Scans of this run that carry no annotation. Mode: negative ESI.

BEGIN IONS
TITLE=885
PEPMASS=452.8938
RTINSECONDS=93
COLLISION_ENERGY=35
76.874 197
92.036 199
107.084 223
126.121 221
146.965 999
168.943 207
197.962 538
228.281 201
246.075 214
END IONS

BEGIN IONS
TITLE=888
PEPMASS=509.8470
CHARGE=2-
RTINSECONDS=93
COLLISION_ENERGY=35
101.367 69
105.917 77
118.958 101
125.446 80
136.164 100
140.326 88
146.965 278
173.404 999
188.827 125
247.281 135
272.378 122
309.097 139
330.883 249
335.870 121
424.870 224
470.292 125
559.447 144
578.961 126
875.270 144
951.857 140
984.359 150
END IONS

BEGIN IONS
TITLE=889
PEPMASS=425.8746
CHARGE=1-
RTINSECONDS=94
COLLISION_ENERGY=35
112.061 531
112.985 999
143.024 560
146.966 768
236.255 510
END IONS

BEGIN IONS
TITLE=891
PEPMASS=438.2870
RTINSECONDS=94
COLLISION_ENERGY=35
105.993 637
242.195 708
260.872 999
286.349 599
290.018 668
END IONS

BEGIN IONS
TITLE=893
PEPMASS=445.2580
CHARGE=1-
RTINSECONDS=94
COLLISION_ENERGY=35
68.995 397
92.990 54
104.846 59
112.985 999
288.921 55
336.283 68
340.158 69
383.302 59
386.198 79
END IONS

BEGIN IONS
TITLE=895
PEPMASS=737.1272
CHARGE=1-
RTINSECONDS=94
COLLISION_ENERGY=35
99.042 133
112.910 165
137.024 365
257.044 999
377.065 324
497.085 699
700.912 258
END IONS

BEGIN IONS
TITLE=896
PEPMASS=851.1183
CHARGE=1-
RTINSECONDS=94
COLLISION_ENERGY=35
92.986 375
97.949 307
109.048 360
112.985 999
118.916 442
120.006 370
124.121 417
125.027 411
125.034 432
144.844 458
170.923 466
179.099 467
181.791 461
184.953 539
388.864 727
556.068 715
710.193 784
786.949 630
END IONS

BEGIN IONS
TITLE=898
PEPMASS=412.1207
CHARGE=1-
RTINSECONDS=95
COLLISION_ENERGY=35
65.095 77
68.995 460
112.985 999
157.852 98
186.815 129
215.993 83
253.996 86
365.329 87
375.806 119
381.201 99
388.344 95
395.660 94
END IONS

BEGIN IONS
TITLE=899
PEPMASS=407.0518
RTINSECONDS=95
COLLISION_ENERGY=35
66.046 69
68.987 70
68.995 98
97.038 66
107.897 74
112.985 378
117.903 64
134.169 78
138.995 77
163.039 119
166.990 119
190.087 79
210.979 999
219.943 67
312.090 82
312.676 81
END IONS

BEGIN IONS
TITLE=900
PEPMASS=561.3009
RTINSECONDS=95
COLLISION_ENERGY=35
87.077 197
112.985 999
194.982 200
197.960 181
387.293 210
442.936 228
452.107 216
516.043 215
END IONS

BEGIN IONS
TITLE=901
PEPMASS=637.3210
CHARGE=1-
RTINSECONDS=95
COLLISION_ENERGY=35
80.916 262
104.846 294
112.985 999
118.133 341
139.022 329
146.936 331
352.202 297
END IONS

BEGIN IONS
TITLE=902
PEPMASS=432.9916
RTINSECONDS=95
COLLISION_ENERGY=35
192.058 456
219.798 414
228.004 439
304.981 410
389.003 834
432.992 999
END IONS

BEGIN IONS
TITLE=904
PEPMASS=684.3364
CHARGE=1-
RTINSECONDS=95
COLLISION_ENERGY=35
90.900 223
112.985 999
185.038 287
197.254 275
251.017 255
310.056 230
324.383 275
343.959 248
346.742 245
483.346 281
675.693 283
END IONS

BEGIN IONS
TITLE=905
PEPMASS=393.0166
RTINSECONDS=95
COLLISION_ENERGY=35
71.013 999
89.116 406
112.985 733
122.130 551
286.837 429
312.380 487
334.783 416
END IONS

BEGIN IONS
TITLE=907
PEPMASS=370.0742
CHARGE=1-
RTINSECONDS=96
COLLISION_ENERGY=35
68.995 456
112.985 999
122.122 52
182.191 47
188.148 51
208.041 53
END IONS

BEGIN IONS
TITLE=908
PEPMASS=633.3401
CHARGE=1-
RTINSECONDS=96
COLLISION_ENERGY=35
79.066 911
213.979 809
224.958 999
545.789 967
550.608 946
616.981 993
END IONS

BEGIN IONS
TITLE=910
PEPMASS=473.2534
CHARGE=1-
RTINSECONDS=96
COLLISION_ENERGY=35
68.995 275
82.029 62
112.985 999
121.102 70
136.011 78
154.948 75
END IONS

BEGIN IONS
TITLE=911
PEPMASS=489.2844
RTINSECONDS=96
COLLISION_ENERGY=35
68.995 231
83.000 45
112.985 999
221.975 49
302.110 56
387.974 44
406.391 47
END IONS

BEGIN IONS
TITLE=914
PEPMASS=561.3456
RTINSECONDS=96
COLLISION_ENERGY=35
112.985 999
132.973 108
184.185 103
261.793 114
282.352 106
401.082 103
END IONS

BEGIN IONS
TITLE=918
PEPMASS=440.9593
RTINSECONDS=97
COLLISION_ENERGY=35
112.985 999
189.174 692
210.034 676
251.231 744
END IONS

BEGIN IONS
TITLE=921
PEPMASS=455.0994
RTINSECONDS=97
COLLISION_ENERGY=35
68.995 323
104.856 97
112.985 999
191.889 82
318.831 84
324.369 80
391.232 153
409.243 89
END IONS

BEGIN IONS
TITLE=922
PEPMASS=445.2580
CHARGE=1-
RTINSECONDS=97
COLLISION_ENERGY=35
68.995 370
112.985 999
113.989 40
218.986 41
END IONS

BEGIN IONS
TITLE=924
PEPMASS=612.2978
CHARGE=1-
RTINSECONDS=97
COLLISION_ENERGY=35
90.097 111
112.985 999
220.176 123
268.981 243
284.107 112
293.365 112
514.457 131
526.259 137
527.643 139
END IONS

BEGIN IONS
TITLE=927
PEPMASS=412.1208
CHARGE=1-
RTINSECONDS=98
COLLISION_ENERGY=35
68.995 268
112.985 686
113.988 45
118.992 98
168.989 999
218.985 286
333.149 51
368.975 802
END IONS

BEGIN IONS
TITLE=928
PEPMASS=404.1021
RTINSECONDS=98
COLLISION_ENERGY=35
72.965 561
104.022 684
112.985 999
118.957 509
124.913 594
265.157 573
326.830 594
368.836 549
END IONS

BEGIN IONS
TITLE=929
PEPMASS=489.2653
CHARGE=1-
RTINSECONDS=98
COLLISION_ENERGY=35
68.995 250
112.985 999
END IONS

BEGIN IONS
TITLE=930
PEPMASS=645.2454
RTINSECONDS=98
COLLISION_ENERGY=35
194.045 201
268.982 999
312.972 263
464.827 175
527.312 248
569.460 182
571.953 220
END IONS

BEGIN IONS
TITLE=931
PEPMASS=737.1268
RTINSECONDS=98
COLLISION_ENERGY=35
137.024 408
162.928 341
210.778 296
257.045 749
377.064 613
468.877 359
497.086 999
END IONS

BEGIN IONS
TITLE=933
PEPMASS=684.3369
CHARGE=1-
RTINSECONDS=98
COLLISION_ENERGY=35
82.907 56
112.985 999
153.173 49
243.876 56
300.795 48
321.351 52
547.260 57
END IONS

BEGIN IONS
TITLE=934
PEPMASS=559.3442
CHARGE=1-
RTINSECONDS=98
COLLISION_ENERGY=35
112.985 999
113.988 89
504.104 52
END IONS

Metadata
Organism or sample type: Homo sapiens
MS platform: Obitrap ID-X Tribrid
Method: HILIC, negative ESI, metabolomics
Clinical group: deceased body donor
Material: tibial bone
Decomposition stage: Skeletonised
Time: 219 days post-mortem
Data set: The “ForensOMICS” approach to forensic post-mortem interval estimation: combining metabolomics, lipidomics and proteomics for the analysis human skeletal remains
